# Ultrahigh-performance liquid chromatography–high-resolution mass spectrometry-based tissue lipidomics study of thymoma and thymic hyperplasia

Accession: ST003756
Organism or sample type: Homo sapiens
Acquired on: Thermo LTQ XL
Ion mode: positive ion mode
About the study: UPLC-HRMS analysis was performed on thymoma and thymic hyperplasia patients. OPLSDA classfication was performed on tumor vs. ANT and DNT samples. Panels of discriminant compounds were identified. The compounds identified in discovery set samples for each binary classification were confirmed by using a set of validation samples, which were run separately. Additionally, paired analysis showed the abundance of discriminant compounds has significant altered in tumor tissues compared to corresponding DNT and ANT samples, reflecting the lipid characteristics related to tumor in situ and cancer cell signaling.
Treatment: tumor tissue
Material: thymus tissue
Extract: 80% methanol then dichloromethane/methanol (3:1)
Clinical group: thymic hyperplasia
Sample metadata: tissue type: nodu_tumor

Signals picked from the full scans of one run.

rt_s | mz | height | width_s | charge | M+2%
126 | 713.543 | 1.7e4 | 8 | 1 | -
126 | 172.133 | 7.1e3 | 91 | - | -
126 | 151.061 | 4.3e3 | 53 | - | -
127 | 483.374 | 1.8e4 | 7 | 2 | -
127 | 238.094 | 7.6e3 | 87 | - | -
127 | 504.404 | 7.2e3 | 10 | 1 | -
127 | 506.417 | 6.1e3 | 10 | 1 | -
127 | 497.264 | 4.6e3 | 16 | - | -
129 | 518.170 | 5.6e3 | 6 | - | -
130 | 904.690 | 2.6e4 | 8 | 1 | 12
131 | 118.086 | 7.7e4 | 11 | - | -
131 | 115.122 | 6.9e4 | 21 | 1 | -
131 | 125.070 | 6.4e3 | 13 | - | -
131 | 461.361 | 5.6e3 | 7 | 2 | -
131 | 531.348 | 4.5e3 | 46 | - | -
131 | 259.965 | 4.0e3 | 44 | - | -
132 | 145.169 | 5.8e4 | 24 | - | -
133 | 103.122 | 1.0e4 | 48 | - | -
136 | 111.091 | 6.1e4 | 22 | - | -
136 | 860.664 | 2.6e4 | 8 | 1 | 10
136 | 151.096 | 9.1e3 | 41 | - | -
136 | 112.075 | 5.9e3 | 80 | - | -
136 | 178.036 | 4.2e3 | 52 | - | -
137 | 194.117 | 5.1e3 | 45 | - | -
137 | 196.818 | 4.9e3 | 6 | - | -
138 | 182.164 | 8.1e3 | 47 | - | -
138 | 491.454 | 7.4e3 | 9 | - | -
138 | 175.163 | 4.2e3 | 43 | - | -
139 | 115.122 | 6.5e4 | 6 | - | -
139 | 528.496 | 1.0e4 | 7 | - | -
139 | 538.142 | 6.4e3 | 16 | - | -
139 | 596.569 | 6.2e3 | 11 | 1 | -
140 | 816.637 | 2.7e4 | 9 | 1 | 10
140 | 470.454 | 4.7e3 | 15 | 1 | -
143 | 382.285 | 2.6e4 | 8 | 1 | -
143 | 534.367 | 4.6e3 | 8 | 1 | -
144 | 132.101 | 6.4e4 | 5 | - | -
144 | 632.391 | 1.7e4 | 9 | 1 | 9
144 | 504.357 | 1.3e4 | 7 | 1 | -
144 | 185.164 | 8.1e3 | 47 | - | -
